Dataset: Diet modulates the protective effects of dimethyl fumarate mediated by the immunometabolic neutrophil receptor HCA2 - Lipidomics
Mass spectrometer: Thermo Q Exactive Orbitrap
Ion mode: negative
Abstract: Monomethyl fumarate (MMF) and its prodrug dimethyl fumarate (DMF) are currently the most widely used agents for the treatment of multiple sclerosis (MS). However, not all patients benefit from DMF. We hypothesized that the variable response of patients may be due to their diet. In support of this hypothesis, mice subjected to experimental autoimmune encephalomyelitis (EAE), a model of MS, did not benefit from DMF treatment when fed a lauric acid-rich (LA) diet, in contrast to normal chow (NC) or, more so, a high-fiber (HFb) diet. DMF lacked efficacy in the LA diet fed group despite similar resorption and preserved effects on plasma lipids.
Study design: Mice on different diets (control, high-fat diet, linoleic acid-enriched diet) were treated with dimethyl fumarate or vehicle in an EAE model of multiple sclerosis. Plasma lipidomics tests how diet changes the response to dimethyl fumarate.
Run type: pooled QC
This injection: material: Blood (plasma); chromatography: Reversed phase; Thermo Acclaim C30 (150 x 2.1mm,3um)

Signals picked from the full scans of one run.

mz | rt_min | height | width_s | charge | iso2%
2150.295 | 16.78 | 1.3e5 | 11 | 1 | 105
1325.576 | 16.78 | 1.2e5 | 18 | 1 | 93
1553.583 | 16.78 | 1.2e5 | 17 | 1 | -
1284.601 | 16.78 | 1.2e5 | 17 | 1 | -
1418.612 | 16.78 | 1.1e5 | 18 | - | -
898.692 | 16.78 | 1.1e5 | 25 | 1 | -
851.665 | 16.78 | 1.0e5 | 17 | 1 | -
1352.593 | 16.78 | 1.0e5 | 17 | 1 | -
1530.540 | 16.78 | 8.4e4 | 9 | 1 | -
784.502 | 16.78 | 8.2e4 | 13 | - | -
862.657 | 16.78 | 7.6e4 | 25 | 1 | -
1329.583 | 16.78 | 7.3e4 | 14 | - | -
1057.635 | 16.78 | 7.1e4 | 15 | - | -
1261.596 | 16.78 | 6.9e4 | 9 | - | -
2287.263 | 16.78 | 6.6e4 | 11 | - | -
1556.552 | 16.78 | 6.1e4 | 11 | - | -
1243.655 | 16.78 | 6.0e4 | 14 | - | -
1373.582 | 16.78 | 5.8e4 | 15 | - | -
1193.611 | 16.78 | 5.7e4 | 14 | - | -
1489.570 | 16.78 | 5.7e4 | 20 | - | -
1407.579 | 16.78 | 5.7e4 | 18 | - | -
1039.692 | 16.78 | 5.1e4 | 11 | - | -
1087.623 | 16.78 | 4.9e4 | 11 | - | -
1598.527 | 16.78 | 4.4e4 | 16 | - | -
1563.541 | 16.78 | 4.3e4 | 11 | - | -
1079.627 | 16.78 | 4.3e4 | 13 | - | -
1441.572 | 16.78 | 4.1e4 | 13 | - | -
1339.593 | 16.78 | 3.6e4 | 13 | - | -
497.168 | 16.78 | 3.3e4 | 32 | - | -
941.698 | 16.83 | 2.3e5 | 13 | 1 | 18
1209.584 | 16.83 | 1.9e5 | 15 | 1 | 31
745.613 | 16.83 | 1.2e5 | 8 | 1 | -
859.623 | 16.83 | 1.1e5 | 12 | - | -
1012.657 | 16.83 | 1.0e5 | 15 | 1 | -
648.365 | 16.83 | 9.7e4 | 20 | 1 | -
676.397 | 16.83 | 9.6e4 | 21 | 1 | 56
1019.638 | 16.83 | 9.5e4 | 15 | 1 | -
1393.563 | 16.83 | 9.2e4 | 17 | 1 | 68
959.616 | 16.83 | 9.0e4 | 13 | 1 | -
1095.591 | 16.83 | 8.7e4 | 21 | 1 | -
2218.269 | 16.83 | 8.0e4 | 11 | 1 | 86
1155.612 | 16.83 | 6.9e4 | 13 | - | -
1231.565 | 16.83 | 6.6e4 | 12 | - | -
704.428 | 16.83 | 6.2e4 | 18 | - | -
1359.573 | 16.83 | 6.2e4 | 15 | 1 | -
708.651 | 16.83 | 6.2e4 | 17 | - | -
1622.569 | 16.83 | 5.7e4 | 17 | - | -
1223.600 | 16.83 | 5.7e4 | 15 | - | -
1609.560 | 16.83 | 5.4e4 | 14 | - | -
1175.668 | 16.83 | 5.4e4 | 14 | - | -
1107.680 | 16.83 | 5.2e4 | 13 | - | -
732.460 | 16.83 | 5.0e4 | 16 | - | -
1427.561 | 16.83 | 4.1e4 | 17 | - | -
1367.541 | 16.83 | 3.9e4 | 19 | - | -
326.903 | 16.83 | 3.9e4 | 27 | - | -
672.410 | 16.83 | 3.2e4 | 15 | - | -
1397.569 | 16.83 | 3.2e4 | 14 | - | -
1465.558 | 16.83 | 3.2e4 | 17 | - | -
800.616 | 16.83 | 3.2e4 | 13 | - | -
1005.623 | 16.86 | 3.4e5 | 14 | 1 | 23
1073.609 | 16.86 | 2.2e5 | 15 | 1 | 29
1141.598 | 16.86 | 2.2e5 | 14 | 1 | 30
1277.570 | 16.86 | 1.5e5 | 15 | 1 | 31
686.426 | 16.86 | 1.3e5 | 21 | - | -
1345.559 | 16.86 | 1.3e5 | 13 | 1 | -
1027.605 | 16.86 | 1.2e5 | 14 | - | -
714.457 | 16.86 | 9.0e4 | 15 | 1 | -
859.762 | 16.86 | 8.1e4 | 14 | - | -
903.720 | 16.86 | 8.1e4 | 17 | 1 | -
1461.550 | 16.86 | 8.0e4 | 20 | 1 | 84
1413.546 | 16.86 | 7.7e4 | 15 | 1 | -
1481.534 | 16.86 | 7.0e4 | 15 | 1 | -
867.658 | 16.86 | 5.1e4 | 14 | - | -
336.859 | 16.86 | 4.4e4 | 18 | - | -
1495.550 | 16.86 | 4.2e4 | 11 | - | -
888.671 | 16.88 | 1.5e5 | 18 | 1 | -
682.637 | 16.88 | 1.4e5 | 9 | - | -
1529.536 | 16.88 | 8.1e4 | 18 | - | -
728.642 | 16.88 | 7.6e4 | 9 | - | -
1189.765 | 16.88 | 7.5e4 | 20 | 1 | -
1417.608 | 16.90 | 1.4e5 | 17 | - | -
1608.559 | 16.90 | 1.1e5 | 18 | - | -
1621.569 | 16.90 | 8.9e4 | 16 | - | -
1675.542 | 16.90 | 8.1e4 | 18 | 1 | -
771.640 | 16.90 | 7.5e4 | 8 | - | -
1420.580 | 16.90 | 7.5e4 | 20 | 1 | -
778.577 | 16.90 | 7.2e4 | 9 | - | -
1944.334 | 16.90 | 5.6e4 | 9 | - | -
996.743 | 16.90 | 5.1e4 | 7 | - | -
1008.742 | 16.90 | 4.6e4 | 9 | - | -
956.659 | 16.90 | 4.5e4 | 9 | - | -
509.496 | 16.90 | 4.4e4 | 55 | - | -
1690.557 | 16.90 | 3.4e4 | 19 | - | -
1744.527 | 16.90 | 3.1e4 | 17 | - | -
992.665 | 16.93 | 4.0e5 | 9 | 1 | 19
784.624 | 16.93 | 2.6e5 | 11 | 1 | 14
900.717 | 16.93 | 2.6e5 | 8 | 1 | -
870.705 | 16.93 | 1.9e5 | 9 | - | -
1060.651 | 16.93 | 1.4e5 | 9 | - | -
1104.867 | 16.93 | 1.3e5 | 8 | 1 | -
